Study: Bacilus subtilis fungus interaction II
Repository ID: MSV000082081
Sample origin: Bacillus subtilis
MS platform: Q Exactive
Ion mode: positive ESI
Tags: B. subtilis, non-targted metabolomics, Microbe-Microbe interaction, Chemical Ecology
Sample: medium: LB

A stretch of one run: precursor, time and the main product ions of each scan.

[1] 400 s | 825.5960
ms2 = [(388.247, 1.00), (345.218, 0.86), (825.597, 0.78), (303.206, 0.50), (389.207, 0.22), (317.223, 0.21), (477.319, 0.18), (194.118, 0.11), (276.121, 0.10), (317.185, 0.10), (653.450, 0.08), (343.204, 0.08), (216.100, 0.07), (575.433, 0.03)]

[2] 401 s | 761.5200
ms2 = [(761.517, 1.00), (265.107, 0.20), (219.102, 0.13), (201.091, 0.13), (649.391, 0.05), (701.498, 0.05), (247.094, 0.04), (173.096, 0.04), (313.261, 0.04), (445.668, 0.04), (305.150, 0.04), (514.421, 0.03), (564.586, 0.03), (222.772, 0.03)]

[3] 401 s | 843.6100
ms2 = [(843.600, 1.00), (783.584, 0.45), (305.149, 0.24), (277.155, 0.14), (761.606, 0.14), (671.462, 0.09), (323.161, 0.07), (259.145, 0.06), (219.175, 0.06), (300.159, 0.06), (260.129, 0.05), (193.133, 0.05), (301.164, 0.03), (649.484, 0.03)]

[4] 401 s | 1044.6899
ms2 = [(1044.693, 1.00), (340.191, 0.20), (386.195, 0.14), (368.186, 0.08), (432.202, 0.07), (414.189, 0.07), (322.181, 0.06), (527.901, 0.05), (984.674, 0.05), (608.696, 0.05), (350.179, 0.04), (878.798, 0.04), (175.866, 0.04), (92.942, 0.04)]

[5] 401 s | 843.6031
ms2 = [(843.601, 1.00), (783.586, 0.49), (305.149, 0.16), (761.599, 0.12), (277.154, 0.09), (193.134, 0.07), (323.162, 0.05), (671.452, 0.05), (346.165, 0.05), (649.480, 0.04), (259.144, 0.04), (219.175, 0.02), (231.149, 0.02), (282.149, 0.02)]

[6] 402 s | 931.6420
ms2 = [(931.651, 1.00), (259.096, 0.31), (323.113, 0.29), (305.100, 0.28), (213.090, 0.19), (287.091, 0.17), (241.086, 0.15), (277.107, 0.11), (231.102, 0.06), (759.498, 0.05), (871.621, 0.04), (261.113, 0.04), (171.082, 0.04), (564.136, 0.04)]

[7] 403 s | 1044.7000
ms2 = [(1044.696, 1.00), (368.185, 0.34), (340.191, 0.31), (386.197, 0.31), (350.177, 0.16), (358.201, 0.16), (322.180, 0.16), (432.202, 0.09), (414.192, 0.09), (984.674, 0.08), (294.185, 0.08), (312.194, 0.07), (415.319, 0.06), (396.182, 0.06)]

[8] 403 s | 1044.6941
ms2 = [(1044.696, 1.00), (340.193, 0.36), (432.201, 0.22), (322.180, 0.21), (368.186, 0.18), (358.201, 0.16), (350.175, 0.15), (386.197, 0.14), (984.663, 0.14), (414.192, 0.06), (828.268, 0.06), (294.187, 0.05), (396.181, 0.05), (404.209, 0.05)]

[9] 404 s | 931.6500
ms2 = [(931.650, 1.00), (323.113, 0.58), (259.097, 0.52), (287.090, 0.38), (305.102, 0.36), (277.107, 0.25), (241.087, 0.17), (231.102, 0.17), (213.091, 0.16), (871.620, 0.14), (759.505, 0.09), (699.480, 0.08), (215.108, 0.05), (249.112, 0.05)]

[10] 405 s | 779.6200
ms2 = [(320.149, 1.00), (274.144, 0.18), (302.138, 0.14), (256.134, 0.13), (292.154, 0.12), (228.140, 0.07), (246.149, 0.06), (338.159, 0.04), (198.974, 0.04), (608.698, 0.04)]

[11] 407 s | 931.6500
ms2 = [(931.648, 1.00), (259.096, 0.40), (323.113, 0.34), (287.091, 0.34), (305.101, 0.34), (277.107, 0.32), (241.086, 0.30), (213.092, 0.24), (231.103, 0.12), (550.656, 0.09), (215.106, 0.08), (261.113, 0.08), (516.202, 0.08), (811.605, 0.08)]

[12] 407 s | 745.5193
ms2 = [(745.523, 1.00), (195.003, 0.58), (235.133, 0.12), (309.133, 0.10), (633.398, 0.09), (263.128, 0.06), (551.508, 0.02), (95.086, 0.02), (176.991, 0.02)]

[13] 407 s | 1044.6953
ms2 = [(1044.697, 1.00), (340.192, 0.19), (368.187, 0.15), (984.670, 0.15), (322.181, 0.07), (386.195, 0.07), (414.191, 0.06), (432.202, 0.06), (294.184, 0.05), (264.200, 0.04), (367.784, 0.04)]

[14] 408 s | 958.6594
ms2 = [(958.659, 1.00), (342.171, 0.21), (314.175, 0.20), (296.164, 0.17), (898.627, 0.14), (370.165, 0.13), (324.160, 0.12), (388.173, 0.11), (614.370, 0.09), (332.186, 0.06), (360.181, 0.05), (406.186, 0.05), (286.180, 0.04), (268.170, 0.03)]

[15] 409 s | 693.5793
ms2 = [(204.138, 1.00), (276.123, 0.98), (294.133, 0.74), (121.065, 0.23), (552.505, 0.20), (174.127, 0.13), (202.123, 0.13), (177.127, 0.07), (250.144, 0.06), (573.732, 0.05), (447.345, 0.05), (248.129, 0.05), (147.117, 0.05), (183.126, 0.04)]

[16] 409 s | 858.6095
ms2 = [(293.172, 1.00), (858.605, 0.76), (391.284, 0.20), (722.471, 0.07), (335.218, 0.06), (701.194, 0.06), (259.125, 0.06), (437.798, 0.05), (371.881, 0.05), (330.133, 0.05), (187.221, 0.05)]

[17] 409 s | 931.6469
ms2 = [(931.647, 1.00), (323.112, 0.32), (259.096, 0.29), (277.108, 0.21), (287.091, 0.20), (305.103, 0.13), (241.087, 0.12), (231.102, 0.10), (871.634, 0.09), (582.961, 0.09), (502.876, 0.09), (585.952, 0.07), (261.110, 0.07), (257.843, 0.07)]

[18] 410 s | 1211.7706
ms2 = [(219.175, 1.00), (1211.775, 0.36), (217.122, 0.15), (874.738, 0.05), (203.145, 0.04), (1140.065, 0.04), (893.733, 0.04), (117.990, 0.03), (125.010, 0.03)]

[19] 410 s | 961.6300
ms2 = [(961.626, 1.00), (303.123, 0.38), (349.129, 0.34), (285.112, 0.24), (257.117, 0.23), (331.117, 0.16), (267.101, 0.13), (239.107, 0.12), (901.600, 0.11), (321.132, 0.10), (313.107, 0.06), (217.086, 0.05), (367.140, 0.04), (863.357, 0.03)]

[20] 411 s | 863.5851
ms2 = [(863.585, 1.00), (311.112, 0.33), (247.097, 0.31), (293.102, 0.28), (219.102, 0.19), (275.091, 0.19), (265.107, 0.18), (803.567, 0.17), (229.087, 0.12), (205.085, 0.11), (201.091, 0.11), (283.118, 0.07), (231.102, 0.06), (519.293, 0.03)]

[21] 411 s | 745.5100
ms2 = [(195.003, 1.00), (235.133, 0.26), (309.132, 0.24), (633.402, 0.18), (263.128, 0.13), (551.501, 0.11), (573.379, 0.08), (249.111, 0.04), (281.138, 0.03), (381.161, 0.03)]

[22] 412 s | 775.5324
ms2 = [(775.532, 1.00), (265.071, 0.28), (247.060, 0.23), (221.081, 0.22), (663.410, 0.16), (283.080, 0.08), (196.155, 0.04), (193.087, 0.04), (157.084, 0.03), (76.022, 0.03)]

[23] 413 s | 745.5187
ms2 = [(745.522, 1.00), (195.003, 0.72), (235.132, 0.12), (309.133, 0.08), (633.396, 0.08), (551.502, 0.08), (263.128, 0.03), (95.086, 0.02)]

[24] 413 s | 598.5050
ms2 = [(181.050, 1.00), (199.060, 0.52), (109.065, 0.29), (153.055, 0.04)]

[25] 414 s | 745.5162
ms2 = [(195.003, 1.00), (745.526, 0.36), (551.503, 0.11), (176.992, 0.04)]

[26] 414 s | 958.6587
ms2 = [(958.659, 1.00), (314.175, 0.22), (342.171, 0.20), (296.164, 0.20), (898.640, 0.19), (324.161, 0.14), (388.174, 0.13), (406.186, 0.12), (370.166, 0.11), (726.493, 0.11), (360.181, 0.08), (614.365, 0.08), (786.509, 0.07), (332.189, 0.07)]

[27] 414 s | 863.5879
ms2 = [(863.586, 1.00), (311.111, 0.49), (247.096, 0.39), (293.101, 0.34), (275.091, 0.19), (219.103, 0.17), (265.107, 0.14), (803.564, 0.10), (203.106, 0.09), (233.081, 0.09), (229.086, 0.09), (201.091, 0.05), (227.092, 0.04), (519.296, 0.04)]

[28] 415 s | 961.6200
ms2 = [(961.624, 1.00), (303.122, 0.61), (285.111, 0.51), (349.128, 0.46), (257.117, 0.43), (331.117, 0.31), (239.107, 0.26), (313.107, 0.22), (267.103, 0.10), (367.140, 0.09), (275.128, 0.08), (321.134, 0.08), (266.834, 0.05), (460.558, 0.05)]

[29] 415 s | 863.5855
ms2 = [(863.588, 1.00), (311.112, 0.44), (247.096, 0.33), (293.102, 0.32), (265.107, 0.14), (275.091, 0.14), (219.102, 0.12), (803.564, 0.06), (181.086, 0.05), (283.117, 0.04), (229.087, 0.04), (233.080, 0.04), (406.362, 0.03), (238.729, 0.03)]

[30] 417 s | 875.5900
ms2 = [(875.588, 1.00), (259.097, 0.39), (323.113, 0.29), (305.102, 0.24), (231.102, 0.15), (277.107, 0.12), (815.563, 0.10), (213.091, 0.10), (703.436, 0.05), (419.172, 0.04), (249.111, 0.04), (445.254, 0.04), (261.112, 0.04), (233.119, 0.03)]
